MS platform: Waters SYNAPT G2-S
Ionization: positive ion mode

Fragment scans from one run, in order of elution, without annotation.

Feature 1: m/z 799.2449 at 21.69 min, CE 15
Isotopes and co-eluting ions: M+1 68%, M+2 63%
{"ions": [[153.0420, 46], [199.9150, 81], [227.2067, 54], [270.2423, 72], [360.2910, 65], [413.2994, 46], [455.0581, 60], [488.0547, 96], [505.9671, 62], [524.4708, 50], [537.4993, 78], [554.0164, 100], [577.5386, 50], [606.2592, 53], [662.4132, 61], [721.5073, 60], [754.5316, 71], [762.1923, 62]]}

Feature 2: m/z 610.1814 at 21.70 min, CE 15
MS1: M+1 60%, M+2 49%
{"ions": [[147.0673, 14], [149.0447, 5], [181.8164, 20], [221.0842, 49], [222.0825, 8], [223.0797, 6], [250.9709, 7], [266.9985, 66], [267.9981, 13], [281.0509, 50], [282.0518, 17], [283.0506, 5], [326.9658, 5], [355.0686, 100], [356.0692, 29], [357.0687, 22], [400.9839, 31], [401.9835, 8]]}

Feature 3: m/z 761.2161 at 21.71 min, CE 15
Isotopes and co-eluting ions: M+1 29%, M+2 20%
{"ions": [[147.0656, 18], [207.0349, 17], [209.0320, 14], [221.0839, 35], [222.0865, 24], [268.9909, 16], [281.0504, 100], [282.0450, 15], [282.0534, 43], [283.0489, 74], [284.0465, 23], [327.9607, 14], [328.9609, 17], [341.0141, 21], [342.0154, 14], [343.0173, 39], [416.0356, 13], [505.1004, 15]]}

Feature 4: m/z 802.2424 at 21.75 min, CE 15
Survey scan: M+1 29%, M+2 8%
{"ions": [[233.7378, 100], [295.1048, 43], [313.2775, 49], [341.0171, 44], [360.1196, 40], [384.7062, 41], [404.4399, 45], [516.9962, 50], [524.0070, 62], [594.0805, 54], [597.9339, 40], [615.9410, 40], [620.3185, 48], [662.3344, 41], [677.6959, 41], [681.1052, 61], [684.7227, 56], [721.6165, 50]]}

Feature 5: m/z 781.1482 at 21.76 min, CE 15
{"ions": [[114.8923, 10], [241.1547, 7], [246.9551, 7], [458.3027, 9], [481.3434, 9], [495.4472, 13], [509.4540, 21], [510.4580, 10], [528.8015, 15], [535.5055, 12], [547.8043, 9], [557.3384, 8], [591.5291, 14], [605.3075, 8], [754.5876, 8], [757.8737, 9], [779.4382, 10], [781.1425, 100]]}

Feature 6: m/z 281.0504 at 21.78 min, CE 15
{"ions": [[149.0826, 28], [150.1241, 36], [166.9850, 46], [176.9898, 41], [179.1440, 23], [186.1044, 32], [192.9807, 35], [202.0530, 45], [222.9309, 30], [222.9395, 63], [248.9905, 33], [249.9877, 39], [250.9690, 60], [251.9678, 49], [262.1767, 47], [266.9972, 100], [267.0032, 66], [267.9972, 30]]}

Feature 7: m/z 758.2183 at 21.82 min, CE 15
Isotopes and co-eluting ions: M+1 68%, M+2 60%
{"ions": [[147.0663, 22], [149.0456, 11], [207.0317, 26], [221.0841, 25], [222.0846, 11], [266.9971, 13], [281.0506, 100], [282.0523, 24], [283.0461, 12], [326.9637, 10], [341.0158, 37], [342.0178, 14], [355.0699, 18], [415.0350, 15], [416.0380, 9], [429.0862, 11], [503.1039, 19], [758.2180, 18]]}

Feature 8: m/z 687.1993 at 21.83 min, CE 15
{"ions": [[147.0677, 58], [207.0320, 68], [209.0306, 28], [221.0838, 54], [223.0793, 41], [266.9974, 51], [267.9993, 57], [268.9954, 38], [283.0492, 38], [341.0154, 77], [342.0190, 100], [343.0171, 80], [344.0176, 47], [356.0695, 28], [357.0681, 39], [429.0862, 28], [431.0882, 68], [433.0873, 29]]}

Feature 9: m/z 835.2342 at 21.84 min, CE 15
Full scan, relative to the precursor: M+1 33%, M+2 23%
{"ions": [[147.0647, 24], [207.0316, 38], [221.0829, 54], [223.0801, 20], [266.9937, 24], [267.0004, 48], [268.9982, 20], [281.0501, 89], [282.0515, 57], [283.0462, 69], [341.0183, 37], [342.0185, 32], [343.0164, 28], [355.0660, 76], [356.0717, 60], [357.0677, 100], [358.0661, 34], [429.0877, 16]]}

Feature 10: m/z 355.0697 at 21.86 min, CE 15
{"ions": [[121.0880, 19], [160.9047, 16], [167.0735, 18], [178.9628, 18], [179.9640, 19], [182.9566, 14], [199.0903, 27], [220.2710, 16], [222.1081, 14], [225.0083, 15], [225.1300, 21], [250.9666, 69], [267.0017, 100], [269.9921, 14], [296.2927, 19], [324.3245, 25], [326.9651, 42], [327.0022, 15]]}

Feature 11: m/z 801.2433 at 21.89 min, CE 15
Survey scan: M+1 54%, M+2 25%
{"ions": [[192.0528, 22], [228.8560, 79], [229.1082, 100], [260.7686, 22], [311.2962, 23], [326.4017, 23], [384.8661, 21], [397.0592, 24], [423.7676, 23], [446.9293, 24], [474.5734, 24], [545.8984, 28], [568.7065, 24], [654.8411, 23], [709.5615, 29], [737.7155, 20], [773.6442, 23], [799.6289, 32]]}

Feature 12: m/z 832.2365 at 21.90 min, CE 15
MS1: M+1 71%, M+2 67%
{"ions": [[147.0649, 14], [149.0453, 6], [207.0323, 16], [221.0834, 42], [222.0849, 8], [266.9938, 13], [267.0009, 17], [267.9989, 10], [281.0511, 61], [282.0499, 14], [283.0495, 9], [341.0179, 36], [355.0702, 100], [356.0706, 37], [357.0665, 13], [400.9836, 15], [415.0354, 9], [832.2411, 15]]}

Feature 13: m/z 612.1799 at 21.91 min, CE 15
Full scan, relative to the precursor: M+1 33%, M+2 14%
{"ions": [[161.9886, 47], [221.0821, 89], [222.0858, 52], [223.0855, 49], [265.0213, 30], [267.0009, 45], [267.9973, 32], [268.9978, 60], [281.0508, 78], [282.0545, 75], [283.0500, 94], [326.9638, 32], [355.0696, 100], [356.0642, 32], [356.0715, 51], [357.0676, 78], [401.9824, 40], [402.9772, 38]]}

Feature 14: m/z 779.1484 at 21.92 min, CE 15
{"ions": [[179.0679, 5], [209.1031, 4], [285.2300, 6], [298.6787, 4], [341.0183, 5], [344.0116, 6], [377.8307, 5], [453.5418, 5], [477.2347, 6], [507.4421, 4], [509.4510, 6], [523.8550, 5], [536.4774, 4], [537.4911, 6], [601.0974, 7], [764.5730, 4], [765.6777, 6], [779.1484, 100]]}

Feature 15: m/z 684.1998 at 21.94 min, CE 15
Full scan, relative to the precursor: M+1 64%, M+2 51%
{"ions": [[147.0659, 28], [207.0291, 14], [207.0352, 18], [221.0838, 41], [266.9985, 24], [281.0507, 19], [324.9858, 26], [325.9851, 7], [341.0179, 100], [342.0181, 32], [343.0149, 17], [355.0668, 26], [355.0737, 21], [400.9828, 14], [429.0865, 43], [430.0877, 16], [431.0839, 17], [684.2026, 13]]}

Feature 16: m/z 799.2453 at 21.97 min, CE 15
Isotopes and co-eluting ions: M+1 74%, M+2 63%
{"ions": [[184.0766, 53], [297.2610, 100], [315.7579, 36], [320.7182, 39], [401.6714, 38], [441.3110, 47], [489.2349, 62], [492.4096, 38], [518.3998, 36], [523.4766, 39], [534.4191, 35], [540.8145, 41], [542.5994, 49], [545.6277, 35], [662.7391, 36], [726.5873, 49], [773.3607, 42], [774.6884, 50]]}

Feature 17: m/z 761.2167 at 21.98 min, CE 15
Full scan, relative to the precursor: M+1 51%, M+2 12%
{"ions": [[147.0666, 20], [149.0471, 17], [207.0322, 33], [221.0834, 49], [222.0882, 21], [223.0825, 20], [281.0508, 100], [282.0518, 61], [283.0453, 50], [283.0521, 34], [326.9635, 20], [341.0156, 32], [342.0117, 14], [342.0204, 34], [343.0154, 37], [355.0708, 33], [357.0711, 19], [505.1056, 35]]}

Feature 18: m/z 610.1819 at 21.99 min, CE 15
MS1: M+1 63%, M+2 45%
{"ions": [[147.0674, 14], [149.0462, 17], [221.0840, 46], [223.0826, 9], [266.9991, 90], [267.9983, 11], [268.9981, 11], [281.0513, 49], [282.0500, 18], [283.0474, 9], [326.9675, 10], [355.0683, 100], [356.0681, 37], [357.0681, 27], [400.9825, 15], [401.9855, 11], [402.9850, 10], [610.1791, 12]]}

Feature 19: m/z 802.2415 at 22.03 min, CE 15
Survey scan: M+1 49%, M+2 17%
{"ions": [[112.8985, 6], [184.0739, 6], [237.0128, 5], [298.3008, 4], [354.3174, 4], [372.2343, 100], [411.3168, 5], [493.0839, 4], [503.0100, 7], [524.4272, 4], [548.2968, 4], [672.6673, 4], [680.4810, 5], [709.9074, 5], [723.3101, 4], [726.1621, 9], [733.6182, 8], [783.1423, 6]]}

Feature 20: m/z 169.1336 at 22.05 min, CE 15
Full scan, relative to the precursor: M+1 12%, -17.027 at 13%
{"ions": [[103.1032, 100], [110.0793, 46], [127.0519, 34], [150.1045, 30], [151.0566, 23], [152.9854, 18], [156.0916, 39]]}

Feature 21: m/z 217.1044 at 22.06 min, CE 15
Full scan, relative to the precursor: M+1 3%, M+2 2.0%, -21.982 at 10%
{"ions": [[107.0613, 51], [145.0744, 35], [148.0616, 71], [149.0861, 71], [159.0843, 71], [162.1034, 71], [177.1406, 35], [178.9674, 46], [217.1043, 100]]}

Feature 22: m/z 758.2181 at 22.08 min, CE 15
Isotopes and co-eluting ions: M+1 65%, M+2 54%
{"ions": [[147.0668, 20], [149.0454, 7], [207.0332, 17], [221.0837, 26], [266.9997, 9], [281.0511, 100], [282.0517, 28], [283.0509, 12], [326.9654, 22], [341.0168, 41], [342.0181, 13], [343.0129, 11], [355.0688, 22], [415.0363, 17], [429.0880, 15], [503.1057, 19], [504.1066, 11], [758.2203, 15]]}

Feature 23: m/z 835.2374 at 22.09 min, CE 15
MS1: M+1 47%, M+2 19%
{"ions": [[147.0657, 23], [207.0298, 19], [208.0352, 23], [221.0866, 24], [266.9974, 45], [267.9966, 29], [268.9944, 24], [281.0489, 80], [281.0544, 27], [282.0492, 23], [283.0472, 72], [343.0138, 31], [355.0693, 100], [356.0696, 47], [356.0753, 26], [357.0700, 76], [416.0310, 19], [835.2310, 59]]}

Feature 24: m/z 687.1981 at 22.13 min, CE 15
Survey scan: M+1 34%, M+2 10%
{"ions": [[147.0667, 55], [207.0322, 63], [221.0827, 57], [223.0865, 26], [266.9988, 43], [268.9969, 29], [341.0093, 27], [341.0197, 78], [342.0151, 54], [342.0260, 27], [343.0078, 55], [343.0152, 99], [344.0137, 29], [355.0680, 50], [357.0676, 51], [430.0843, 26], [431.0838, 100], [432.0842, 50]]}

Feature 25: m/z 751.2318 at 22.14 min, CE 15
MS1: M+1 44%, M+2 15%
{"ions": [[107.8746, 36], [112.8924, 40], [112.8984, 41], [154.1282, 100], [213.1486, 49], [326.9511, 33], [341.2833, 36], [353.1582, 43], [364.1053, 43], [448.8414, 35], [454.3528, 54], [495.2639, 36], [508.3630, 46], [509.4609, 71], [514.3585, 46], [521.4482, 39], [571.4067, 46], [732.5510, 93]]}

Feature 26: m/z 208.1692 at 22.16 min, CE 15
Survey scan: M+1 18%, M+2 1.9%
{"ions": [[148.0788, 3], [149.0824, 3], [150.0938, 4], [151.0998, 7], [162.0905, 15], [163.1008, 6], [165.1150, 7], [176.1060, 19], [176.1112, 6], [177.1133, 13], [178.1207, 37], [179.1249, 3], [192.1384, 85], [193.1385, 8], [193.1429, 28], [193.1505, 13], [194.1505, 5], [208.1691, 100]]}

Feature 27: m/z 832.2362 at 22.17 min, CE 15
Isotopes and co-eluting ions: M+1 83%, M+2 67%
{"ions": [[147.0655, 20], [207.0323, 24], [221.0839, 52], [266.9987, 38], [281.0501, 81], [282.0512, 25], [283.0453, 10], [326.9698, 11], [341.0172, 27], [342.0176, 13], [355.0698, 100], [356.0692, 32], [357.0662, 20], [400.9859, 16], [415.0386, 10], [429.0883, 10], [503.1075, 12], [832.2315, 27]]}

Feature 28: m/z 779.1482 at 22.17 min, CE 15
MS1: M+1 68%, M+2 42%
{"ions": [[111.0473, 17], [278.9273, 16], [281.0518, 14], [367.1054, 10], [422.8965, 11], [434.4483, 12], [506.0855, 16], [508.4421, 18], [555.0123, 15], [568.7796, 23], [667.7910, 11], [687.6344, 10], [694.8364, 18], [715.2255, 15], [772.9052, 12], [776.7844, 12], [779.1376, 100], [779.1501, 95]]}

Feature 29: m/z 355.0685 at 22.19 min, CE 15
{"ions": [[108.0427, 51], [157.0919, 55], [204.9850, 50], [231.1388, 42], [238.9325, 51], [244.1354, 69], [250.9720, 38], [251.9690, 77], [252.9695, 38], [254.0796, 38], [267.0006, 43], [268.9933, 55], [282.1659, 35], [285.0059, 50], [297.1621, 44], [324.9904, 100], [325.9888, 44], [339.1873, 48]]}

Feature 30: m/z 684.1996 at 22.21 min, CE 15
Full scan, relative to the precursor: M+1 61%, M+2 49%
{"ions": [[147.0658, 11], [207.0322, 29], [208.0318, 6], [221.0847, 37], [266.9996, 21], [267.9988, 12], [281.0495, 30], [324.9855, 11], [341.0168, 100], [342.0164, 32], [343.0148, 23], [355.0698, 32], [356.0703, 11], [400.9827, 10], [429.0880, 43], [430.0873, 22], [431.0841, 15], [684.1966, 14]]}

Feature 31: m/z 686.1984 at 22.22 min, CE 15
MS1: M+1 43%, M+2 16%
{"ions": [[147.0656, 43], [207.0314, 26], [221.0843, 48], [222.0818, 19], [267.0011, 20], [267.9971, 20], [283.0507, 22], [325.9854, 18], [341.0173, 100], [342.0155, 47], [342.0223, 32], [343.0128, 71], [344.0149, 21], [355.0687, 21], [356.0732, 27], [357.0681, 26], [430.0905, 36], [431.0851, 58]]}

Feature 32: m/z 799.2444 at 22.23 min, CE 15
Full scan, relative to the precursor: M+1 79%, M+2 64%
{"ions": [[109.1029, 56], [129.0913, 57], [221.0865, 44], [278.8534, 36], [352.9649, 34], [361.2250, 34], [452.6985, 33], [477.7960, 35], [483.1421, 30], [511.1751, 59], [541.3671, 34], [542.2285, 34], [553.5409, 31], [557.1062, 38], [690.0986, 36], [702.4083, 34], [770.4368, 100], [776.0446, 32]]}

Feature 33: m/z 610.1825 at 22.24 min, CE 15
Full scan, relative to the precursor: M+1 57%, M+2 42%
{"ions": [[147.0676, 15], [221.0835, 64], [222.0878, 11], [265.0171, 10], [266.9980, 70], [267.9988, 19], [281.0482, 34], [281.0536, 16], [282.0499, 20], [282.0552, 8], [327.9686, 8], [355.0695, 100], [356.0712, 37], [357.0666, 22], [357.0745, 8], [400.9839, 29], [445.1865, 8], [610.1844, 8]]}

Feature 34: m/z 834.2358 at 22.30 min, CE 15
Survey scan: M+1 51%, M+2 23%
{"ions": [[147.0654, 23], [207.0339, 11], [208.0322, 11], [221.0834, 41], [266.9955, 27], [267.0037, 12], [268.9942, 15], [281.0498, 100], [282.0517, 41], [283.0501, 27], [327.9664, 13], [341.0173, 18], [343.0146, 14], [355.0684, 83], [356.0670, 57], [356.0775, 13], [357.0689, 53], [834.2382, 25]]}

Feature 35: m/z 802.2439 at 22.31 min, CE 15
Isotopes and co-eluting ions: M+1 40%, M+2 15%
{"ions": [[184.0768, 33], [216.1308, 34], [270.3196, 92], [311.2886, 33], [331.7739, 33], [344.0853, 47], [386.8607, 40], [421.2722, 60], [522.5208, 35], [540.5101, 55], [581.6682, 58], [587.5975, 37], [655.8201, 34], [665.4099, 56], [665.4295, 100], [774.6668, 47], [776.6790, 43], [798.2614, 33]]}

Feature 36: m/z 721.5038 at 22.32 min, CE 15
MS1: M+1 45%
{"ions": [[114.8948, 5], [281.0524, 7], [310.7955, 5], [311.3028, 5], [416.7506, 6], [471.8336, 10], [472.7122, 100], [484.1619, 5], [524.7677, 5], [542.3701, 5], [560.2222, 7], [567.2262, 6], [646.8852, 7], [654.0634, 11], [655.7916, 7], [672.7693, 7], [687.6512, 7], [703.4556, 5]]}

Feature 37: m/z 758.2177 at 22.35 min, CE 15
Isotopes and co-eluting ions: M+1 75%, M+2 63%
{"ions": [[147.0652, 27], [149.0454, 8], [207.0322, 28], [221.0854, 27], [266.9991, 9], [281.0500, 100], [282.0500, 31], [283.0472, 15], [326.9657, 19], [341.0167, 45], [342.0174, 18], [355.0673, 21], [415.0334, 20], [416.0366, 8], [429.0870, 15], [503.1038, 13], [504.1053, 8], [758.2190, 13]]}

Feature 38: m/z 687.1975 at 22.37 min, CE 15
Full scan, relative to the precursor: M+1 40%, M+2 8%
{"ions": [[147.0631, 28], [207.0323, 49], [221.0821, 26], [266.9988, 33], [281.0483, 28], [341.0125, 42], [341.0205, 32], [342.0138, 26], [342.0218, 50], [343.0155, 100], [344.0128, 42], [355.0684, 49], [356.0678, 31], [357.0683, 30], [429.0840, 37], [429.0932, 37], [430.0893, 25], [431.0846, 75]]}

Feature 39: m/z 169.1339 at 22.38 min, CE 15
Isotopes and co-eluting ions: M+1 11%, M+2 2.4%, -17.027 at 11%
{"ions": [[106.0651, 3], [119.9800, 100], [120.0242, 3], [128.1146, 3], [130.0660, 12], [131.0686, 5], [134.1037, 4], [145.1022, 5], [151.0505, 5], [151.0861, 6], [153.0996, 3], [169.1360, 9]]}

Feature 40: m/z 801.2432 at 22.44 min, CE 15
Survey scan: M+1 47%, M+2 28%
{"ions": [[102.0645, 68], [107.0860, 34], [120.8405, 45], [184.0750, 68], [221.0837, 100], [225.1965, 43], [237.0520, 34], [283.2579, 35], [346.8167, 31], [358.0713, 35], [375.2015, 30], [382.7835, 31], [523.4733, 69], [539.4325, 29], [601.6611, 31], [617.5388, 35], [654.4929, 32], [785.5637, 30]]}

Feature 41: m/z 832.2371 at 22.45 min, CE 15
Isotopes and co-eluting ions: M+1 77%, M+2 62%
{"ions": [[147.0656, 21], [149.0466, 10], [207.0318, 24], [221.0833, 44], [266.9984, 35], [281.0499, 80], [282.0511, 13], [283.0463, 10], [326.9664, 12], [341.0177, 26], [355.0685, 100], [356.0647, 17], [356.0710, 21], [357.0667, 18], [400.9819, 8], [415.0321, 11], [429.0882, 10], [832.2374, 12]]}

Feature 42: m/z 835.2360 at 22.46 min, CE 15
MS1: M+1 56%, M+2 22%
{"ions": [[147.0679, 19], [207.0328, 16], [221.0837, 28], [266.9982, 26], [268.9938, 17], [281.0503, 29], [283.0448, 13], [283.0526, 26], [326.9749, 12], [341.0157, 12], [343.0177, 18], [355.0704, 100], [356.0644, 15], [356.0731, 13], [357.0684, 81], [358.0689, 21], [431.0857, 12], [835.2302, 11]]}

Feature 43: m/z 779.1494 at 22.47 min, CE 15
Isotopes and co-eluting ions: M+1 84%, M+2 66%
{"ions": [[217.1429, 51], [269.2469, 57], [295.2319, 63], [301.0590, 51], [400.9832, 57], [405.7900, 63], [436.3157, 53], [448.3630, 80], [457.0118, 63], [483.1611, 57], [511.0648, 67], [523.4564, 72], [597.2454, 57], [676.9075, 100], [702.4590, 80], [747.8942, 53], [755.3942, 55], [761.9973, 53]]}

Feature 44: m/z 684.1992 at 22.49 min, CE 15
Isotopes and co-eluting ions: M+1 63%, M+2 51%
{"ions": [[147.0653, 25], [207.0322, 34], [208.0328, 11], [221.0835, 39], [266.9980, 30], [281.0499, 26], [324.9852, 11], [341.0172, 100], [342.0170, 28], [343.0205, 10], [355.0693, 36], [356.0688, 9], [357.0681, 8], [400.9816, 15], [429.0878, 45], [430.0878, 17], [431.0831, 17], [684.1993, 11]]}

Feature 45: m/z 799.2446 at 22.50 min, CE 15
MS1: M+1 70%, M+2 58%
{"ions": [[134.1187, 28], [299.1182, 100], [299.8423, 40], [313.2743, 29], [326.9649, 35], [344.0755, 31], [379.4502, 53], [384.3394, 30], [394.8882, 28], [564.5059, 27], [585.0944, 37], [585.2828, 31], [710.6614, 49], [726.4677, 33], [738.3917, 27], [763.0934, 35], [775.6647, 39], [784.7488, 29]]}

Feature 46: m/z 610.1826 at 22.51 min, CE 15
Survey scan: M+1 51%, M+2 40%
{"ions": [[147.0662, 23], [149.0450, 22], [221.0839, 63], [222.0854, 14], [265.0211, 13], [266.9998, 100], [268.0035, 28], [281.0507, 95], [282.0490, 23], [326.9585, 14], [355.0663, 89], [355.0732, 64], [356.0619, 13], [356.0707, 28], [357.0653, 26], [384.9501, 20], [400.9839, 59], [610.1834, 12]]}

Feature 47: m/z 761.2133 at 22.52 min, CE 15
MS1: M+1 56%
{"ions": [[147.0663, 22], [207.0325, 17], [221.0863, 29], [281.0499, 100], [282.0483, 48], [282.0558, 24], [283.0473, 53], [283.0540, 33], [284.0482, 19], [325.9863, 15], [326.9651, 14], [341.0168, 53], [342.0162, 34], [343.0129, 24], [355.0686, 25], [356.0687, 13], [431.0830, 33], [761.2171, 23]]}

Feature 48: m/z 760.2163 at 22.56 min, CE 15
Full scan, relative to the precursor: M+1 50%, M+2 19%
{"ions": [[147.0663, 33], [149.0447, 12], [207.0332, 16], [208.0303, 9], [221.0841, 34], [222.0872, 15], [266.9998, 11], [281.0511, 100], [282.0490, 23], [282.0558, 25], [283.0500, 27], [341.0170, 48], [342.0173, 26], [343.0157, 25], [355.0674, 16], [356.0693, 12], [416.0369, 13], [760.2192, 22]]}

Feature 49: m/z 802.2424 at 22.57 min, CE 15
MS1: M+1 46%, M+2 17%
{"ions": [[126.9741, 100], [176.8719, 53], [236.9706, 27], [309.6951, 50], [549.5336, 39], [582.3593, 24], [588.9777, 28], [599.3370, 25], [605.5605, 40], [615.2435, 28], [636.9075, 45], [645.3895, 53], [669.7282, 26], [686.4080, 55], [688.2134, 24], [768.8301, 24], [783.0446, 27], [798.1240, 29]]}

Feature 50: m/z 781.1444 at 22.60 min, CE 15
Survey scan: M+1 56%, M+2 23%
{"ions": [[133.0841, 18], [182.9374, 10], [285.2383, 8], [289.2475, 6], [311.2958, 6], [360.8527, 7], [374.8170, 6], [426.7279, 7], [428.4483, 16], [535.4708, 6], [537.4872, 27], [551.5049, 6], [588.9442, 9], [636.5862, 8], [724.3550, 17], [746.6938, 7], [779.1447, 6], [781.1451, 100]]}

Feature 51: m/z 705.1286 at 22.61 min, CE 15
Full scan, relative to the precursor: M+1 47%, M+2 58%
{"ions": [[138.1342, 11], [184.0713, 8], [356.6858, 16], [359.1892, 7], [373.0905, 9], [374.8304, 7], [428.1993, 16], [439.6614, 17], [456.7100, 10], [535.3906, 16], [633.4860, 10], [674.1395, 8], [680.0746, 11], [680.5804, 20], [687.5140, 7], [691.6289, 17], [705.1238, 100], [705.1385, 65]]}

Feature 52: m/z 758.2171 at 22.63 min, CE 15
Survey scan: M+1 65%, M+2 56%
{"ions": [[147.0660, 18], [149.0440, 6], [207.0322, 19], [221.0845, 29], [266.9983, 8], [281.0499, 100], [282.0493, 23], [283.0490, 12], [326.9644, 19], [341.0168, 40], [342.0182, 13], [343.0160, 8], [355.0708, 18], [356.0727, 7], [415.0352, 15], [429.0872, 12], [503.1058, 11], [758.2177, 17]]}

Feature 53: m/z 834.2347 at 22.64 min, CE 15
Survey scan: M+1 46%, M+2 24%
{"ions": [[147.0654, 17], [147.0699, 12], [207.0344, 25], [221.0847, 29], [222.0871, 19], [267.0003, 38], [281.0510, 68], [282.0515, 29], [283.0507, 17], [326.9613, 13], [341.0172, 30], [343.0179, 13], [355.0695, 100], [356.0695, 56], [357.0630, 31], [357.0698, 22], [429.0856, 11], [834.2338, 20]]}

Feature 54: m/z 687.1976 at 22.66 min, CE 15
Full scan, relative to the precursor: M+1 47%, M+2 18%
{"ions": [[147.0642, 48], [207.0323, 92], [221.0847, 80], [223.0847, 37], [268.9940, 36], [281.0523, 43], [341.0162, 100], [342.0187, 87], [343.0087, 63], [343.0193, 86], [356.0670, 44], [356.0769, 40], [429.0859, 87], [430.0844, 72], [431.0807, 83], [431.0905, 58], [433.0889, 34], [687.1990, 60]]}

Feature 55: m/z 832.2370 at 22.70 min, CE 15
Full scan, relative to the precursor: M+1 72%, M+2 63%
{"ions": [[147.0630, 8], [147.0672, 11], [207.0325, 19], [221.0843, 45], [222.0833, 8], [266.9993, 21], [281.0504, 70], [282.0514, 25], [283.0493, 11], [326.9648, 8], [341.0167, 28], [342.0154, 8], [355.0690, 100], [356.0702, 45], [357.0662, 11], [400.9839, 10], [415.0350, 12], [832.2265, 9]]}

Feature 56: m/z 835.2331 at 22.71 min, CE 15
{"ions": [[147.0665, 18], [207.0277, 15], [208.0338, 15], [221.0851, 31], [222.0863, 19], [246.1783, 13], [266.9997, 44], [268.9993, 13], [281.0501, 57], [282.0507, 49], [283.0476, 46], [328.9650, 28], [355.0677, 75], [356.0696, 46], [357.0648, 100], [359.0614, 22], [402.9889, 18], [835.2410, 32]]}

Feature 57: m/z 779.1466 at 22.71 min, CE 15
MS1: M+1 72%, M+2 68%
{"ions": [[215.1283, 4], [227.2050, 4], [236.1430, 4], [270.2458, 4], [285.2427, 6], [383.2543, 12], [391.2535, 7], [456.7226, 4], [464.5292, 6], [465.9324, 7], [481.4287, 5], [499.3394, 7], [509.4537, 10], [523.4335, 4], [552.5726, 5], [695.1253, 6], [726.6710, 4], [779.1504, 100]]}

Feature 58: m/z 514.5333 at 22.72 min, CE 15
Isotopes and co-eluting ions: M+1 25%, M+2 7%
{"ions": [[117.0698, 6], [150.1822, 44], [221.0839, 6], [226.2541, 6], [240.2651, 20], [241.2778, 7], [268.3065, 6], [334.7102, 6], [420.2450, 6], [422.4711, 81], [423.4691, 14], [423.4834, 8], [437.2410, 7], [454.4367, 6], [462.3110, 8], [498.3831, 7], [506.4954, 6], [514.5299, 100]]}

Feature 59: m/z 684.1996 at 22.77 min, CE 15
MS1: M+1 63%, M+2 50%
{"ions": [[147.0654, 21], [207.0325, 30], [221.0841, 39], [266.9996, 35], [267.9996, 13], [281.0508, 29], [324.9864, 19], [341.0163, 100], [342.0145, 29], [342.0232, 12], [343.0147, 19], [355.0694, 32], [356.0707, 12], [400.9843, 15], [429.0870, 45], [430.0872, 25], [431.0862, 14], [684.2014, 13]]}

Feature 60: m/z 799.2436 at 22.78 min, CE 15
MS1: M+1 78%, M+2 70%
{"ions": [[127.8899, 100], [132.0658, 46], [176.8787, 56], [177.1111, 29], [205.1242, 34], [224.8310, 28], [539.4932, 32], [548.5209, 26], [600.9529, 37], [605.5865, 35], [606.8085, 31], [634.0740, 57], [698.5024, 28], [702.6499, 32], [743.2490, 30], [770.3680, 29], [772.3939, 31], [799.2394, 32]]}

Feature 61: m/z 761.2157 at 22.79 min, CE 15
{"ions": [[147.0647, 38], [149.0443, 20], [207.0335, 23], [221.0840, 33], [222.0859, 20], [223.0797, 14], [266.9979, 16], [281.0495, 100], [282.0482, 28], [282.0558, 34], [283.0493, 40], [284.0486, 26], [326.9644, 15], [342.0133, 23], [343.0178, 27], [431.0852, 20], [505.0993, 13], [761.2135, 21]]}

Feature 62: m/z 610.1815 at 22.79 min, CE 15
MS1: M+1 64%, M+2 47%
{"ions": [[147.0665, 23], [149.0448, 17], [221.0839, 70], [222.0849, 20], [266.9991, 71], [267.9925, 11], [268.0009, 23], [281.0502, 87], [283.0497, 14], [326.9703, 11], [327.9671, 10], [355.0681, 100], [356.0656, 33], [357.0631, 22], [384.9537, 18], [400.9817, 26], [402.9762, 12], [489.0525, 9]]}

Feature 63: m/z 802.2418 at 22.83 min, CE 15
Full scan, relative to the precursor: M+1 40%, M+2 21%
{"ions": [[138.0290, 55], [218.8854, 57], [295.3189, 72], [362.7092, 78], [489.2162, 67], [511.5591, 62], [546.7947, 60], [631.7001, 75], [674.6805, 73], [695.3883, 68], [704.5310, 68], [724.7607, 100], [724.7899, 62], [745.8625, 55], [746.5919, 68], [772.0573, 80], [783.0749, 67], [787.6086, 75]]}

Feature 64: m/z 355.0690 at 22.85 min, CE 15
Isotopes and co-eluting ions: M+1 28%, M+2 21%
{"ions": [[108.0562, 79], [120.9825, 44], [148.0851, 44], [151.1188, 38], [159.1141, 54], [170.1021, 38], [228.2338, 42], [250.9665, 86], [266.9861, 45], [267.0003, 100], [270.9764, 44], [285.0083, 59], [296.2970, 38], [296.9232, 54], [314.9213, 37], [326.9939, 45], [339.1860, 44], [342.0142, 41]]}

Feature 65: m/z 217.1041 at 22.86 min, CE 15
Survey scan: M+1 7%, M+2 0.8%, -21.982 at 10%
{"ions": [[107.0739, 67], [115.0519, 72], [128.0616, 49], [130.0277, 41], [133.0965, 51], [138.1268, 62], [141.0113, 74], [144.0825, 59], [146.0590, 59], [146.0938, 44], [147.0642, 41], [148.1248, 97], [151.0865, 49], [159.0562, 79], [164.1028, 100], [175.0952, 77], [185.1208, 41], [217.1053, 77]]}

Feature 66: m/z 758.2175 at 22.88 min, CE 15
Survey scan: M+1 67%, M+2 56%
{"ions": [[147.0657, 22], [207.0319, 17], [221.0835, 27], [266.9996, 9], [281.0506, 100], [282.0509, 23], [283.0483, 19], [324.9849, 7], [326.9634, 15], [341.0167, 47], [342.0189, 10], [343.0181, 8], [355.0688, 17], [415.0344, 11], [429.0868, 15], [503.1078, 10], [758.2106, 6], [758.2261, 7]]}

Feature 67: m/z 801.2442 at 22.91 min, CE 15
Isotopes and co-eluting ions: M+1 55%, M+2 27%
{"ions": [[139.1220, 45], [147.0650, 45], [161.1316, 48], [184.0741, 67], [184.1195, 36], [227.2018, 59], [263.1719, 45], [276.8244, 50], [325.2697, 38], [326.7544, 100], [501.9531, 72], [503.3550, 47], [582.1786, 47], [671.5074, 38], [728.4836, 47], [740.4370, 41], [746.2684, 45], [764.7304, 40]]}

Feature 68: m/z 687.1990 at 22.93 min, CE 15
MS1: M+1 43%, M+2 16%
{"ions": [[149.0642, 18], [207.0318, 24], [208.0391, 14], [209.0313, 31], [221.0842, 32], [223.0813, 14], [283.0470, 22], [341.0190, 51], [342.0187, 72], [343.0146, 100], [343.0296, 17], [344.0114, 17], [344.0174, 14], [355.0722, 34], [357.0671, 25], [429.0905, 29], [431.0865, 66], [687.1947, 17]]}

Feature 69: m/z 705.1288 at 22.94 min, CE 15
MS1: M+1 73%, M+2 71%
{"ions": [[211.0896, 5], [275.1066, 7], [308.2896, 6], [308.3272, 4], [323.2950, 5], [422.8478, 11], [445.3980, 5], [475.0107, 5], [530.8481, 5], [547.5443, 5], [562.6799, 6], [586.6027, 4], [614.2767, 6], [659.3140, 8], [663.4597, 5], [695.3734, 9], [705.1241, 100], [705.1371, 88]]}

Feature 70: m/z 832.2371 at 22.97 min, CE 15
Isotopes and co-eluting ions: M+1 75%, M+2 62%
{"ions": [[147.0657, 20], [207.0332, 14], [221.0844, 56], [266.9987, 32], [267.9966, 9], [281.0501, 74], [282.0452, 8], [282.0531, 15], [283.0475, 10], [326.9661, 11], [341.0175, 23], [342.0173, 8], [355.0694, 100], [356.0700, 37], [357.0672, 21], [417.0328, 9], [429.0848, 8], [832.2316, 9]]}

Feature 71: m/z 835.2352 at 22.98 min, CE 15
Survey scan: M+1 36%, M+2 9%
{"ions": [[147.0670, 19], [221.0828, 65], [266.9971, 34], [267.9990, 25], [268.9963, 23], [281.0510, 100], [282.0514, 20], [283.0479, 44], [283.0563, 17], [342.0168, 28], [343.0191, 28], [355.0708, 96], [356.0690, 70], [357.0670, 85], [358.0634, 23], [429.0887, 16], [505.1108, 16], [835.2359, 33]]}

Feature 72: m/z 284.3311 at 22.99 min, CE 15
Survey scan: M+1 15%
{"ions": [[107.0838, 7], [123.0824, 5], [171.0958, 6], [180.9413, 5], [187.0528, 5], [189.0116, 6], [189.0582, 10], [196.9749, 7], [202.1133, 4], [208.1695, 8], [225.0053, 5], [226.2213, 9], [238.9566, 5], [239.0909, 4], [240.2275, 5], [267.0004, 9], [268.9965, 5], [284.3321, 100]]}

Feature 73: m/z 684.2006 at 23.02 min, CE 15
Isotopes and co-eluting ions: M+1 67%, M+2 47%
{"ions": [[147.0662, 19], [207.0317, 39], [208.0325, 9], [221.0840, 42], [266.9993, 27], [281.0496, 26], [324.9872, 15], [341.0175, 100], [342.0172, 36], [343.0152, 11], [355.0701, 39], [356.0695, 7], [357.0681, 7], [400.9813, 7], [429.0876, 47], [430.0876, 18], [431.0845, 13], [684.1973, 19]]}

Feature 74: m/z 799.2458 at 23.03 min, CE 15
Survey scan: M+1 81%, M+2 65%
{"ions": [[119.0479, 50], [124.0459, 44], [127.8323, 46], [281.3408, 45], [317.9913, 96], [446.9612, 76], [454.1594, 44], [476.2547, 64], [551.1296, 65], [558.6357, 46], [559.6797, 100], [597.3650, 63], [610.4630, 50], [651.1472, 65], [703.6617, 68], [711.5457, 54], [734.9581, 46], [785.4294, 58]]}
